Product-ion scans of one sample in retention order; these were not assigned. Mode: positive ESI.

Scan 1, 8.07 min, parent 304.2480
111.1163 : 1000
69.0700 : 709
130.0655 : 278
199.1684 : 144
55.0547 : 114
53.0028 : 55
84.0444 : 38
83.0858 : 30

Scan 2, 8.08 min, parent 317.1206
317.1212 : 1000
141.0887 : 938
217.0305 : 472
199.0221 : 121
184.8213 : 51
168.8143 : 46

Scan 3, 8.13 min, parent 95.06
53.9977 : 1000
95.0600 : 895
54.0343 : 858
68.0498 : 125
67.0294 : 34

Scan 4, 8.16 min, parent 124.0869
124.0867 : 1000
83.0600 : 141
96.0442 : 38
80.0498 : 17
74.0867 : 17

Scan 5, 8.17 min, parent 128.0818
128.0822 : 1000
57.0452 : 338
86.0597 : 176
82.0653 : 168

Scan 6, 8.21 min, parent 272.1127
110.0596 : 1000
85.0285 : 496
92.0496 : 202
65.0386 : 98
134.0595 : 90
227.1041 : 47
70.0649 : 44
69.0334 : 43
272.1137 : 36
97.0285 : 35

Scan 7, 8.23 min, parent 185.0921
144.0652 : 1000
98.0602 : 966
70.0650 : 116
116.0710 : 27
143.0812 : 25
80.0491 : 22
185.0933 : 22

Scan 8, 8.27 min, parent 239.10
239.0985 : 1000
191.8803 : 875
64.9274 : 617
215.8995 : 322
214.8944 : 250
151.0846 : 220
192.8839 : 186
193.1348 : 159
197.0895 : 51
152.0693 : 41

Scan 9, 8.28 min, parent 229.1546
229.1563 : 1000
70.0651 : 581
142.0865 : 252
58.0652 : 85
96.0810 : 80
60.0810 : 57
114.0552 : 43
124.0761 : 34
114.0910 : 19
68.0496 : 19

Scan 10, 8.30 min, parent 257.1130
257.1133 : 1000
108.0443 : 697
125.0706 : 517
240.0874 : 265
80.0492 : 245
82.0653 : 158
212.0953 : 126
53.0390 : 113
149.0229 : 78
109.0529 : 50

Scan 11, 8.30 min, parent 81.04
54.0342 : 1000
53.9977 : 411

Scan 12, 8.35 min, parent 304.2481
111.1163 : 1000
69.0700 : 788
55.0547 : 116
199.1684 : 113
53.0028 : 56
71.0491 : 27
83.0857 : 26

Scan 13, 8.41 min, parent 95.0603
53.9977 : 1000
95.0600 : 888
54.0342 : 752
68.0496 : 210

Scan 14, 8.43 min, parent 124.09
124.0867 : 1000
96.0443 : 192
83.0602 : 147
76.9161 : 18
67.8796 : 17

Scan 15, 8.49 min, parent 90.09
72.0811 : 1000
90.0912 : 465
70.0651 : 106
57.0573 : 22

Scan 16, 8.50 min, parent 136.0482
95.0600 : 1000
91.0543 : 141
68.0496 : 77
136.0483 : 37
105.9697 : 30

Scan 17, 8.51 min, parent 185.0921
144.0650 : 1000
98.0601 : 944
70.0650 : 106
80.0491 : 59
143.0812 : 48
116.0710 : 30
167.0824 : 29
139.1232 : 27
185.0933 : 26
68.0496 : 20

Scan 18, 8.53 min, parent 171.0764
171.0773 : 1000
96.0684 : 802
125.0705 : 516
95.0601 : 359
125.1077 : 267
114.0656 : 209
97.0757 : 187
86.0597 : 147
121.9667 : 139
146.0803 : 101

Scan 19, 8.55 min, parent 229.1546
229.1530 : 1000
70.0650 : 574
142.0865 : 253
58.0656 : 77
96.0809 : 74
60.0811 : 55
114.0552 : 40
114.0909 : 26
68.0497 : 26
124.0761 : 22

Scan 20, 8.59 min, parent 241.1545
241.1531 : 1000
58.0656 : 300
84.0810 : 141
70.0651 : 56
196.0962 : 55
128.1071 : 28
98.0960 : 18
144.1012 : 16
125.1076 : 14
171.1134 : 8

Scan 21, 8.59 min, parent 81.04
54.0342 : 1000
53.9977 : 335

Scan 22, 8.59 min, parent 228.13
114.0667 : 1000
115.0694 : 849
115.0623 : 168
86.0709 : 31
210.1118 : 29

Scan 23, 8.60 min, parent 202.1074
144.0651 : 1000
98.0602 : 389
202.1062 : 377
156.1020 : 163
184.0967 : 154
82.0652 : 129
70.0649 : 93
116.0698 : 67
84.0809 : 45
96.0808 : 39

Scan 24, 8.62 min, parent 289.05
193.9980 : 1000
289.0474 : 562
62.9294 : 365
122.9616 : 181
217.0130 : 115
123.9818 : 108
112.0509 : 63
114.0668 : 57
175.9878 : 30
136.9771 : 28

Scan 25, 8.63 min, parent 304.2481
111.1164 : 1000
69.0700 : 796
199.1684 : 133
55.0547 : 115
53.0026 : 43
83.0857 : 28
67.0543 : 26

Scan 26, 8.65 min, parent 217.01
193.9981 : 1000
62.9294 : 408
217.0136 : 177
122.9615 : 122
123.9816 : 76
130.0656 : 50
112.0509 : 35
151.9769 : 29
71.0605 : 26
72.0809 : 26

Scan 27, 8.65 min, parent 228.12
114.0667 : 1000
115.0693 : 767
115.0635 : 137
86.0709 : 34

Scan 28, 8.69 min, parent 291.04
195.9972 : 1000
291.0437 : 660
64.9275 : 480
124.9591 : 183
219.0137 : 167
125.9802 : 130
112.0511 : 71
72.0804 : 58
177.9865 : 46
153.9742 : 45

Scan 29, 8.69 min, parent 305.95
282.9331 : 1000
193.9980 : 990
62.9293 : 612
187.8827 : 461
305.9471 : 171
122.9615 : 167
217.0138 : 141
123.9816 : 121
112.0509 : 60
210.8997 : 54

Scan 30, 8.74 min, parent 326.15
194.1033 : 1000
124.0501 : 172
189.8799 : 156
167.0556 : 155
278.8130 : 77
187.8827 : 69
62.9293 : 44
213.0990 : 40
149.0454 : 39
64.9275 : 37

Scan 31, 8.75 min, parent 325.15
189.8821 : 1000
278.8125 : 988
187.8830 : 496
301.8313 : 459
212.0957 : 360
62.9294 : 278
64.9275 : 161
212.8977 : 114
260.8038 : 54
210.8995 : 54

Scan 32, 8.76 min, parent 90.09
72.0810 : 1000
90.0912 : 470
70.0654 : 103

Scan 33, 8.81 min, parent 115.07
115.0694 : 1000
87.0749 : 106
87.0687 : 36
86.0709 : 17
74.0963 : 12

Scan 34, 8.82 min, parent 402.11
289.0475 : 1000
193.9980 : 786
62.9294 : 397
122.9616 : 133
123.9816 : 99
217.0137 : 73
112.0509 : 66
175.9900 : 44
151.9769 : 24

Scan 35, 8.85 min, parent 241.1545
241.1530 : 1000
58.0656 : 315
84.0810 : 146
70.0650 : 62
196.0964 : 49
128.1069 : 26
98.0959 : 19
144.1028 : 9

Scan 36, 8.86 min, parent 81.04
54.0343 : 1000
53.9978 : 425

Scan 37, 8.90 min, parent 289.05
193.9983 : 1000
289.0479 : 578
62.9294 : 435
122.9617 : 191
123.9821 : 108
217.0138 : 84
175.9865 : 52
112.0501 : 49
136.9773 : 33
166.0041 : 32

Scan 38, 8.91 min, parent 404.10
291.0432 : 1000
195.9968 : 869
64.9274 : 414
124.9590 : 170
219.0138 : 146
125.9802 : 76
62.9293 : 57
112.0510 : 57
193.9983 : 46
149.9974 : 29

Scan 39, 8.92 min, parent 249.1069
114.0668 : 1000
136.0483 : 325
229.1532 : 103
115.0695 : 47
227.1236 : 45

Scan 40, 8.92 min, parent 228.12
114.0667 : 1000
115.0695 : 796
115.0623 : 122
86.0708 : 33

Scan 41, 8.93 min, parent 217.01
193.9982 : 1000
62.9292 : 463
217.0138 : 166
122.9614 : 144
123.9817 : 76
112.0509 : 40
151.9771 : 34
175.9875 : 31
136.9767 : 25
71.0604 : 22

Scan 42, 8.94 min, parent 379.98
114.0656 : 1000
284.9294 : 445
352.9686 : 414
193.9982 : 363
195.9967 : 326
189.8824 : 210
62.9294 : 168
64.9273 : 125
267.1047 : 94
291.0435 : 85

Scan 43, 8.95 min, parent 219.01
195.9970 : 1000
64.9275 : 458
219.0134 : 176
124.9593 : 141
125.9801 : 66
112.0498 : 43
177.9852 : 27
153.9742 : 24
123.9648 : 22
71.0599 : 21

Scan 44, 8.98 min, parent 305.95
282.9327 : 1000
193.9978 : 929
62.9293 : 562
187.8826 : 436
305.9460 : 186
122.9614 : 144
217.0134 : 125
123.9815 : 89
112.0508 : 61
210.8990 : 60

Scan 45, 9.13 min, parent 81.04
54.0342 : 1000
53.9977 : 355
79.0050 : 25
62.9415 : 23

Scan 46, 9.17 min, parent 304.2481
111.1174 : 1000
69.0700 : 816
55.0547 : 129
199.1682 : 115
53.0027 : 61
83.0857 : 30

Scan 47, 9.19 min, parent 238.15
191.8782 : 1000
214.8946 : 535
64.9275 : 485
193.1349 : 135
173.8673 : 55
121.0761 : 35
108.0688 : 26
187.8828 : 25
109.0765 : 24
84.0809 : 21

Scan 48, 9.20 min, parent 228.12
114.0667 : 1000
115.0694 : 788
115.0623 : 131
110.0716 : 128
86.0709 : 46
156.0760 : 37
182.0919 : 35
83.0606 : 31
93.0444 : 23
87.0748 : 22

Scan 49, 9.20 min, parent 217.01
193.9978 : 1000
62.9293 : 426
144.1026 : 333
217.0133 : 167
122.9614 : 137
123.9815 : 76
84.0810 : 40
112.0505 : 38
151.9769 : 31
71.0605 : 30

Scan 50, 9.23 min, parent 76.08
58.0654 : 1000
59.0734 : 568

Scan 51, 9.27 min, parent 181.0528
69.0335 : 1000
99.0437 : 288
145.0309 : 185
163.0416 : 177
87.0261 : 126
53.0388 : 91
81.0335 : 91
82.0412 : 89
56.9650 : 88
181.0524 : 85

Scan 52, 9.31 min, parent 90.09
72.0810 : 1000
90.0912 : 548
70.0649 : 124

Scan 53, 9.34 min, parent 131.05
62.9293 : 1000
107.9504 : 932
121.9665 : 280
89.9397 : 197
88.0392 : 36
88.0761 : 32
80.9396 : 25
103.9554 : 21

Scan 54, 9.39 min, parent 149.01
125.9978 : 1000
62.9295 : 499
73.0649 : 58
121.9654 : 50
59.0493 : 45
130.9395 : 28
64.9273 : 28
64.0098 : 21

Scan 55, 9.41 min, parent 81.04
54.0343 : 1000
53.9977 : 400
71.8760 : 26
74.8879 : 24

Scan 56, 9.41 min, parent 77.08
59.0688 : 1000
60.0766 : 653
77.0788 : 294

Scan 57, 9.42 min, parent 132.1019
132.1024 : 1000
58.0656 : 676
59.0731 : 346
86.0967 : 14

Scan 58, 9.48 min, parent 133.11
59.0687 : 1000
58.0656 : 970
59.0730 : 496
60.0766 : 485
64.9274 : 397
109.9492 : 307
123.9649 : 46
87.0996 : 26
80.9658 : 21

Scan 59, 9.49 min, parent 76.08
58.0655 : 1000
59.0734 : 622

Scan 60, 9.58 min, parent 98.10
98.0960 : 1000
70.0648 : 406
56.9650 : 129
63.8924 : 46

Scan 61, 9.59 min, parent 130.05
84.0809 : 1000
84.0445 : 106
82.0652 : 36

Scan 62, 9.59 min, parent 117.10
76.0759 : 1000
58.0655 : 967
59.0734 : 504

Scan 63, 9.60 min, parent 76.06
58.0654 : 1000
59.0734 : 574

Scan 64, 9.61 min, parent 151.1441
76.0758 : 1000
58.0655 : 304
59.0730 : 253

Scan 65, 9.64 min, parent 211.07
211.0676 : 1000
194.0443 : 272
98.9838 : 240
105.0334 : 63
153.1440 : 46
187.9025 : 44
63.9641 : 34
57.0410 : 33

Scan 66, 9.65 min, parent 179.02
156.0072 : 1000
58.0655 : 600
119.9916 : 358
104.9682 : 230
90.9159 : 100
59.0730 : 84
62.9293 : 47
122.9783 : 42
102.9523 : 35
96.9568 : 35

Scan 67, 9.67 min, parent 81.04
54.0343 : 1000
53.9978 : 440

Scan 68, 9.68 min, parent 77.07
59.0688 : 1000
60.0766 : 641

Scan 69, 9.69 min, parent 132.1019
132.1023 : 1000
58.0654 : 692
76.0757 : 515
59.0733 : 337
121.9662 : 112
130.0502 : 98
118.0858 : 93
86.0966 : 74
130.0866 : 66
84.0809 : 23

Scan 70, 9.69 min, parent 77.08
59.0688 : 1000
60.0766 : 721
77.0788 : 328
58.0655 : 20

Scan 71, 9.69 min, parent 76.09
58.0654 : 1000
59.0734 : 609

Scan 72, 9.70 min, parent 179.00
156.0072 : 1000
119.9914 : 895
104.9680 : 634
58.0656 : 434
90.9160 : 220
102.9523 : 196
122.9784 : 190
136.9938 : 102
160.9938 : 98
96.9568 : 83

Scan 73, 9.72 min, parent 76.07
58.0655 : 1000
59.0730 : 621

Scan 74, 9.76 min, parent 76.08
58.0655 : 1000
59.0734 : 595

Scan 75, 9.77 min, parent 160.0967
160.0967 : 1000
84.0810 : 306
98.0961 : 281
70.0650 : 264
114.0552 : 113
83.0730 : 106
142.0866 : 72
58.0656 : 70
96.0443 : 65
82.0652 : 42

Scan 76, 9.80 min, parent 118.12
58.0656 : 1000
59.0731 : 602

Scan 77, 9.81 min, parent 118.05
58.0656 : 1000
59.0731 : 634

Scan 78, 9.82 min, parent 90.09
72.0810 : 1000
90.0912 : 492
70.0649 : 101
57.0573 : 30

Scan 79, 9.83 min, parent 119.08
59.0687 : 1000
58.0656 : 648
60.0766 : 586
59.0730 : 383
59.0625 : 141
60.0704 : 84

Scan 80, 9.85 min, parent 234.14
187.8830 : 1000
210.8996 : 463
62.9294 : 376
169.8710 : 56

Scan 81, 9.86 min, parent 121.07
61.0398 : 1000
59.0688 : 627
121.0684 : 359
58.0655 : 263
59.0625 : 89
104.0658 : 64
103.0584 : 26

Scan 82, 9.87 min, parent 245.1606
70.0649 : 1000
245.1613 : 1000
71.0606 : 432
158.0813 : 346
175.1072 : 187
115.0866 : 182
116.0710 : 180
71.0491 : 173
157.0980 : 155
214.1199 : 124

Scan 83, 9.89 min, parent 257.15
140.0678 : 1000
212.0955 : 215
74.0963 : 153
257.1486 : 69
123.0107 : 27
114.0887 : 26

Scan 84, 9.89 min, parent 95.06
53.9977 : 1000
54.0343 : 703
95.0600 : 496
68.0496 : 78

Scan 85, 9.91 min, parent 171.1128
125.1077 : 1000
171.1134 : 789
84.0811 : 482
130.0868 : 231
108.0804 : 144
72.0446 : 100
57.0574 : 91
89.0707 : 33
154.0866 : 31
55.0546 : 20

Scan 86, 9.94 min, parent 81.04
54.0343 : 1000
53.9978 : 457
51.0027 : 28
74.0087 : 28

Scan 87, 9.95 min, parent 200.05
135.0081 : 1000
56.9651 : 962
116.9969 : 337
177.0309 : 218
153.0182 : 177
158.0229 : 74
69.0699 : 67
98.9867 : 51
134.0242 : 37
70.0732 : 33

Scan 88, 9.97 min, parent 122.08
61.0398 : 1000
62.0430 : 510
62.0370 : 411
58.0654 : 87

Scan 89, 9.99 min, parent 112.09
95.0363 : 1000
95.0600 : 831
67.0418 : 57
68.0256 : 57
68.0496 : 39

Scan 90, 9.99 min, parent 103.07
61.0398 : 1000
62.0435 : 421
62.0370 : 288

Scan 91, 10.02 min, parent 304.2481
111.1173 : 1000
69.0699 : 704
55.0546 : 105
199.1682 : 103
53.0026 : 27
187.8830 : 26

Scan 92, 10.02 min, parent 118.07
58.0656 : 1000
59.0731 : 655
72.0804 : 91

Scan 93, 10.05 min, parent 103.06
61.0398 : 1000
62.0430 : 478
62.0370 : 287

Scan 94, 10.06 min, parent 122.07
61.0398 : 1000
62.0434 : 574
62.0370 : 407
119.0299 : 46

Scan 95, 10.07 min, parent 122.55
61.0397 : 1000
62.0434 : 497
62.0369 : 310
63.0441 : 157
119.0299 : 56

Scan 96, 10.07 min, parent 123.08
61.0398 : 1000
63.0441 : 697
119.0299 : 86
62.0369 : 48
62.0429 : 48
104.0126 : 35
91.9048 : 33
52.0021 : 29

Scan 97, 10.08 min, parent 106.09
58.0655 : 1000
106.0867 : 617
88.0752 : 115
89.0834 : 62

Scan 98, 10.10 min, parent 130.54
84.0809 : 1000
62.9292 : 123
85.0843 : 98
107.9505 : 95
56.9650 : 84
57.0700 : 50
77.0127 : 46
61.0397 : 38
74.0963 : 36
70.0648 : 28

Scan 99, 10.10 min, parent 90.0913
72.0805 : 1000
90.0913 : 508
70.0651 : 123

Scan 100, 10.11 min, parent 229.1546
229.1530 : 1000
70.0650 : 610
142.0865 : 292
58.0656 : 91
96.0810 : 65
60.0810 : 53
114.0550 : 46
124.0760 : 35
68.0496 : 25
114.0910 : 20

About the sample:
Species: Homo sapiens
Acquired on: Q Exactive
Study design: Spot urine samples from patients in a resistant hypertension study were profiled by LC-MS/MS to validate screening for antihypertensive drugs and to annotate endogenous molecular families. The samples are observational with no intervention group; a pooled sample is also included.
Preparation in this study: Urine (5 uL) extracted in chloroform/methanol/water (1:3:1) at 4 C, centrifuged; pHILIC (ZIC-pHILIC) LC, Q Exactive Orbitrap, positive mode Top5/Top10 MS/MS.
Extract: chloroform/methanol/water (1:3:1)
Method: pHILIC, Q Exactive, positive mode MS/MS
Clinical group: resistant hypertension patients
Smoking: NonSmoker
Material: urine
Study: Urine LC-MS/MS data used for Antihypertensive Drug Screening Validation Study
